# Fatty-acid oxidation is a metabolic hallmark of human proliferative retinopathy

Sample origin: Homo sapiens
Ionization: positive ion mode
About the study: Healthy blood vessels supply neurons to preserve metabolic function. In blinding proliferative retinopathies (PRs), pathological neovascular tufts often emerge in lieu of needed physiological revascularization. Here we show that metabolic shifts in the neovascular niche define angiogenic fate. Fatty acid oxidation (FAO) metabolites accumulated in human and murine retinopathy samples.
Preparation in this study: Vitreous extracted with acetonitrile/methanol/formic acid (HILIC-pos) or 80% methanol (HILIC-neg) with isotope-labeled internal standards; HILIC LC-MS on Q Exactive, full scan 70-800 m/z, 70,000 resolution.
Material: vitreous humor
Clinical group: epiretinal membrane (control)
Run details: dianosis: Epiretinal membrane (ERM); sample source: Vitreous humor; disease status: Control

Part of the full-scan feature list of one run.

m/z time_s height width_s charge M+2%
174.896 462 1.1e6 4 - -
458.770 462 8.2e5 3 1 46
542.731 462 7.0e5 3 1 53
214.850 462 5.4e5 4 - -
526.758 462 5.0e5 4 1 43
120.066 462 4.8e5 2 - -
358.835 462 4.3e5 4 - -
374.809 462 3.5e5 4 - -
294.843 462 2.6e5 3 - -
296.813 462 2.4e5 4 - -
380.774 462 2.0e5 4 - -
210.882 462 1.9e5 4 - -
126.921 462 1.7e5 4 - -
176.894 462 1.6e5 5 - -
610.719 462 1.5e5 3 - -
360.833 462 1.5e5 4 - -
364.801 462 1.4e5 5 - -
376.807 462 1.1e5 3 - -
626.693 462 9.5e4 4 - -
112.896 462 9.4e4 5 - -
79.990 462 8.8e4 6 - -
594.745 462 8.4e4 4 - -
546.727 462 8.3e4 3 - -
189.052 462 8.3e4 10 - -
694.680 462 8.1e4 3 - -
462.766 462 7.6e4 3 - -
442.796 463 5.8e5 4 1 35
321.131 463 1.4e5 7 - -
252.045 463 1.2e5 5 - -
255.063 463 9.8e4 9 - -
106.050 464 1.1e6 2 1 -
179.982 464 3.9e5 5 - -
279.939 464 2.3e5 5 - -
265.923 464 2.2e5 5 - -
277.105 464 1.0e5 8 - -
562.327 464 4.7e5 4 1 -
104.071 464 2.0e5 5 - -
349.884 464 1.7e5 4 - -
333.910 464 1.5e5 6 - -
363.900 464 1.5e5 5 - -
167.074 464 8.7e4 4 - -
212.842 464 8.6e4 5 - -
102.055 465 4.8e5 5 1 -
524.371 465 1.6e5 4 - -
347.926 465 1.3e5 6 - -
74.060 465 8.4e5 7 - -
165.988 465 5.3e5 5 - -
180.003 465 5.3e5 5 1 8
88.039 465 2.0e5 5 - -
130.086 466 5.5e5 4 1 -
116.107 466 1.6e5 5 - -
317.937 466 7.7e4 5 - -
88.112 466 2.1e5 5 - -
331.952 466 7.6e4 6 - -
173.092 467 1.4e5 4 - -
211.048 467 1.1e5 4 - -
280.154 467 9.7e4 4 - -
150.014 467 8.9e4 5 - -
266.139 467 1.3e5 4 - -
560.312 467 1.1e5 4 1 -
164.029 467 8.7e4 7 - -
429.240 467 7.5e4 26 1 -
208.154 468 4.0e5 36 - -
188.068 468 2.4e5 4 - -
150.078 468 1.5e5 4 - -
304.102 468 1.2e5 4 - -
131.064 469 8.6e4 4 - -
150.113 469 1.0e6 4 1 -
172.094 469 3.2e5 4 - -
115.087 469 1.9e5 5 - -
137.069 469 1.0e5 4 - -
164.128 470 9.0e5 4 1 -
217.107 470 5.0e5 5 - -
104.107 470 2.2e5 5 - -
149.993 470 6.6e5 2 - -
180.904 470 3.0e5 17 - -
123.055 470 2.2e5 5 - -
317.916 470 1.8e5 4 - -
255.098 470 1.7e5 5 - -
249.928 470 8.0e4 4 - -
534.296 471 5.1e5 5 1 7
301.942 471 2.9e5 5 1 13
233.954 471 9.3e4 4 - -
360.958 471 2.2e5 3 - -
292.970 471 9.5e4 4 - -
370.736 471 8.6e4 5 2 -
344.984 472 5.6e5 4 1 15
496.340 472 4.4e5 4 1 -
285.968 472 3.3e5 6 - -
261.023 472 2.2e5 4 - -
276.996 472 2.0e5 4 - -
388.026 472 1.5e5 3 - -
86.060 472 1.2e5 14 - -
379.249 472 8.1e4 5 2 -
120.102 472 1.2e6 2 - -
329.010 472 8.3e5 4 1 6
372.052 472 2.7e5 3 1 -
245.049 472 2.4e5 4 - -
518.322 472 1.8e5 4 1 -
313.036 473 5.8e5 4 1 -
356.078 473 3.1e5 4 1 -
214.084 473 7.9e4 11 - -
269.994 474 2.7e5 6 - -
146.118 474 1.6e5 4 - -
304.212 475 1.0e5 5 - -
245.053 475 1.0e5 5 - -
84.911 475 4.1e5 5 - -
86.909 476 1.4e5 5 - -
145.134 476 1.0e5 4 - -
217.107 476 5.9e5 17 - -
166.123 476 1.9e5 4 1 -
241.204 477 1.8e5 4 2 -
242.926 478 3.2e5 10 - -
134.081 478 8.5e4 5 - -
132.066 479 4.1e5 5 1 -
232.917 479 8.8e4 9 - -
164.921 479 7.8e4 14 - -
120.003 479 1.1e5 5 - -
76.039 479 8.8e4 4 - -
116.107 480 4.3e5 5 1 -
110.060 480 2.7e5 5 - -
90.091 480 1.1e6 4 1 -
182.985 480 6.6e5 28 - -
164.930 480 4.5e5 12 - -
142.948 480 2.9e5 16 - -
226.951 481 4.9e5 8 - -
158.964 481 1.8e5 9 - -
214.095 481 8.5e4 12 - -
129.052 481 8.2e4 8 - -
244.154 481 5.6e5 4 1 -
90.977 481 2.2e5 11 - -
146.081 481 1.6e5 5 - -
157.084 481 7.8e4 10 - -
192.999 482 1.8e5 3 - -
208.973 482 9.5e4 3 - -
122.096 482 8.9e4 34 - -
177.025 483 2.7e5 4 - -
327.015 483 1.8e5 3 - -
114.091 483 1.0e6 27 1 -
131.118 483 8.9e5 4 1 -
133.061 483 6.5e5 7 - -
513.127 483 4.0e5 3 - -
427.079 483 2.6e5 2 - -
345.076 483 1.6e5 3 - -
87.055 483 1.5e5 7 - -
529.101 483 1.5e5 3 - -
681.178 483 1.4e5 3 - -
595.130 483 9.7e4 2 - -
443.053 483 9.6e4 3 - -
361.049 483 9.6e4 3 - -
259.028 483 8.5e4 3 - -
167.022 485 1.3e6 2 1 -
147.073 485 2.8e5 3 - -
167.082 485 2.0e5 5 - -
392.748 485 9.6e4 4 - -
134.117 485 1.0e6 4 1 -
222.988 485 9.6e5 9 1 13
559.090 485 3.8e5 5 - -
200.128 485 1.3e5 4 - -
647.102 485 1.2e5 6 - -
401.262 485 1.2e5 5 - -
194.139 485 1.2e5 4 - -
703.181 485 1.0e5 6 2 -
711.167 486 6.7e5 6 1 -
171.076 486 6.2e5 5 1 -
310.999 486 4.1e5 8 - -
231.145 486 3.1e5 4 - -
155.043 486 2.8e5 6 - -
705.149 486 2.0e5 6 - -
537.098 486 1.8e5 5 - -
369.047 486 1.7e5 5 - -
727.141 486 1.5e5 5 1 -
347.065 486 1.4e5 4 - -
113.060 486 1.2e5 24 - -
304.175 486 1.2e5 5 - -
535.129 486 1.2e5 5 - -
331.092 486 1.0e5 4 - -
80.049 486 8.2e4 27 - -
153.035 486 7.3e5 4 1 -
168.006 486 5.2e5 4 - -
106.086 486 5.0e5 5 - -
148.073 486 4.3e5 5 - -
337.109 486 3.4e5 5 - -
391.039 486 3.3e5 6 - -
193.058 486 2.9e5 5 - -
209.012 486 2.3e5 7 - -
242.022 486 1.7e5 5 - -
787.206 486 1.4e5 4 - -
152.045 486 1.3e5 5 - -
147.279 486 1.2e5 4 - -
611.669 486 9.0e4 4 - -
524.134 486 8.0e4 4 - -
779.218 486 7.9e4 5 2 -
721.122 486 7.6e4 4 - -
375.065 487 1.2e6 7 1 9
102.055 487 2.6e5 4 - -
186.029 487 1.7e5 4 - -
129.066 487 1.5e5 6 - -
169.308 487 1.1e5 5 - -
256.118 487 1.0e5 5 - -
521.126 487 9.7e4 4 - -
514.087 487 9.7e4 6 - -
326.973 487 8.7e4 8 - -
599.009 487 7.5e4 3 - -
226.050 487 7.4e4 4 - -
695.194 487 1.2e6 7 - -
166.086 487 8.2e5 13 1 -
479.050 487 3.9e5 6 - -
169.062 487 3.8e5 4 - -
360.095 487 3.8e5 7 - -
208.018 487 2.3e5 5 - -
124.037 487 2.1e5 4 - -
184.097 487 1.5e5 8 1 -
619.155 487 1.2e5 5 - -
140.107 487 1.2e5 54 - -
128.071 487 1.1e5 5 - -
85.028 487 8.6e4 2 - -
315.127 487 7.5e4 2 - -
689.176 487 7.5e4 4 - -
169.064 488 1.7e5 4 - -
611.168 488 1.4e5 7 - -
73.065 488 1.2e5 59 - -
707.149 488 8.1e4 7 - -
598.113 488 7.8e4 5 2 -
147.082 488 1.1e5 5 - -
430.958 488 1.0e5 8 - -
169.065 488 1.0e5 4 - -
138.995 488 9.8e4 18 - -
89.071 488 8.0e4 59 - -
203.114 488 7.7e4 3 - -
218.125 488 7.5e4 3 - -
83.060 489 6.2e5 9 - -
696.197 489 2.6e5 7 1 -
427.079 490 1.7e5 4 1 -
157.097 490 2.6e5 4 - -
77.079 491 3.9e5 2 - -
496.137 491 1.3e5 3 - -
173.081 491 1.1e5 17 - -
165.114 491 9.6e4 10 - -
214.084 491 8.1e4 6 - -
76.075 491 1.5e5 2 - -
327.015 491 1.4e5 7 - -
328.086 491 8.9e4 3 - -
114.091 492 6.7e5 11 - -
160.034 492 4.3e5 4 - -
164.930 492 3.1e5 3 - -
176.008 492 7.4e4 4 - -
180.904 493 1.1e5 5 - -
152.141 493 9.8e4 3 - -
98.058 494 1.6e5 5 - -
124.087 494 6.1e5 4 - -
217.107 495 6.2e5 16 - -
127.050 495 1.5e5 6 - -
242.926 495 1.3e5 11 - -
151.096 495 1.2e5 11 - -
180.904 495 1.1e5 8 - -
121.966 495 7.9e4 15 - -
129.052 496 1.2e5 11 - -
232.917 496 8.1e4 11 - -
182.985 496 6.5e5 12 - -
142.948 496 2.6e5 13 - -
250.178 496 1.1e5 16 1 -
266.152 496 9.0e4 10 - -
203.139 497 6.8e5 2 1 -
217.129 497 2.4e5 4 - -
423.275 497 1.1e5 5 2 -
290.160 497 2.6e5 5 1 -
158.964 497 1.8e5 11 - -
203.139 498 9.8e5 3 1 -
226.951 498 4.3e5 11 - -
164.930 498 4.0e5 9 - -
157.084 498 1.0e5 10 - -
141.000 499 7.6e5 57 - -
132.077 499 4.6e5 2 - -
247.159 499 9.3e4 3 - -
165.114 500 1.1e5 6 - -
214.095 500 1.1e5 7 1 -
90.977 500 1.9e5 26 - -
104.107 501 9.0e5 2 - -
152.022 501 4.3e5 2 - -
132.074 501 2.9e5 2 - -
165.114 501 1.3e5 3 - -
248.164 502 3.9e5 12 - -
312.016 502 1.2e5 5 - -
244.028 502 7.8e4 4 - -
177.075 502 7.5e4 4 - -
176.041 503 1.0e6 4 - -
152.022 503 9.1e5 5 - -
263.146 503 7.4e5 4 1 -
438.180 503 1.9e5 3 - -
276.181 503 1.5e5 5 - -
155.056 503 1.4e5 4 - -
137.045 503 7.8e4 4 - -
133.074 503 1.1e6 4 - -
307.110 503 5.4e5 4 1 -
416.198 503 2.0e5 3 - -
192.015 503 1.8e5 4 - -
329.092 503 1.7e5 4 - -
420.332 503 8.1e4 8 - -
114.066 504 9.4e5 6 1 -
220.067 504 1.2e5 3 - -
132.075 504 6.1e5 2 - -
132.074 504 5.4e5 4 - -
132.082 504 1.1e5 3 - -
143.959 505 5.6e5 7 - -
159.076 505 6.9e5 5 1 -
118.065 505 6.2e5 48 - -
176.103 505 6.1e5 5 1 -
198.085 505 2.8e5 5 - -
153.091 505 8.4e4 5 - -
605.067 505 7.8e4 5 - -
286.129 506 3.9e5 4 1 -
220.067 506 1.5e5 3 - -
249.173 506 1.5e5 12 - -
247.160 506 1.3e5 4 - -
170.096 506 1.2e5 21 - -
125.084 506 8.6e4 10 - -
214.084 506 8.1e4 13 - -
186.981 506 7.7e5 6 - -
140.996 506 7.0e5 5 - -
206.140 506 2.7e5 11 - -
247.172 506 1.2e5 9 - -
158.964 506 1.1e5 10 - -
132.102 508 2.6e5 9 - -
116.107 508 9.6e4 6 - -
276.144 508 5.4e5 4 1 -
89.060 508 1.7e5 80 - -
214.084 509 9.4e4 7 - -
202.119 509 8.3e4 14 - -
186.053 509 6.7e5 5 1 6
114.091 509 6.6e5 26 - -
170.079 509 4.5e5 6 1 -
445.288 509 1.0e5 6 2 -
238.907 509 8.8e4 10 - -
159.065 509 8.7e4 5 - -
189.123 509 7.6e4 6 - -
161.100 510 1.0e6 4 1 -
181.988 510 5.9e5 14 1 -
140.962 510 5.0e5 15 1 -
129.052 510 1.2e5 12 - -
175.108 510 1.1e5 5 - -
306.895 511 1.9e5 11 - -
182.022 512 1.8e5 9 - -
117.980 512 7.6e4 9 - -
111.020 512 5.4e5 10 - -
125.972 512 2.7e5 9 - -
131.534 512 9.5e4 8 - -
145.954 513 8.3e5 10 1 -
188.978 513 2.8e5 9 - -
116.952 513 8.4e4 9 - -
141.983 513 1.1e6 9 1 13
161.969 513 4.8e5 9 1 40
226.012 513 4.6e5 9 1 38
276.119 513 3.0e5 5 1 -
112.018 513 2.3e5 9 - -
220.069 513 1.2e5 4 - -
127.968 513 1.1e5 8 - -
236.957 513 9.9e4 8 - -
180.077 513 9.1e4 4 - -
144.989 513 8.4e4 9 - -
181.014 514 1.9e5 8 - -
99.512 514 1.8e5 10 - -
116.972 514 1.6e5 10 - -
110.071 514 1.2e5 4 - -
152.082 514 1.2e5 4 - -
156.077 514 9.1e4 4 - -
187.981 514 8.4e4 10 - -
217.107 514 6.6e5 13 - -
114.956 514 2.5e5 9 - -
115.964 514 2.3e5 10 - -
147.952 514 1.2e5 9 - -
98.961 514 1.1e5 9 - -
100.510 514 8.3e4 8 - -
185.983 515 7.7e4 8 - -
110.009 516 1.2e6 2 - -
128.019 516 7.0e5 2 - -
266.152 516 7.5e4 14 - -
104.071 516 1.2e6 4 1 -
141.000 516 7.8e5 8 - -
125.986 516 6.6e5 28 - -
118.065 516 5.9e5 33 - -
214.084 516 9.0e4 12 - -
130.017 517 7.4e5 2 - -
152.032 517 2.8e5 2 - -
151.031 517 2.4e5 4 - -
83.037 517 1.5e5 2 - -
214.095 517 9.6e4 21 - -
298.966 518 2.5e5 6 - -
73.531 518 1.6e5 2 - -
318.937 518 7.9e4 9 - -
144.982 519 1.3e6 55 1 -
257.939 519 3.7e5 6 1 37
307.122 519 1.6e5 5 1 -
300.961 519 9.1e4 4 - -
179.064 519 8.0e4 17 - -
129.066 519 8.0e5 2 - -
166.086 519 5.7e5 28 - -
206.140 519 3.9e5 10 1 -
269.011 519 2.0e5 5 - -
111.006 519 1.1e5 5 - -
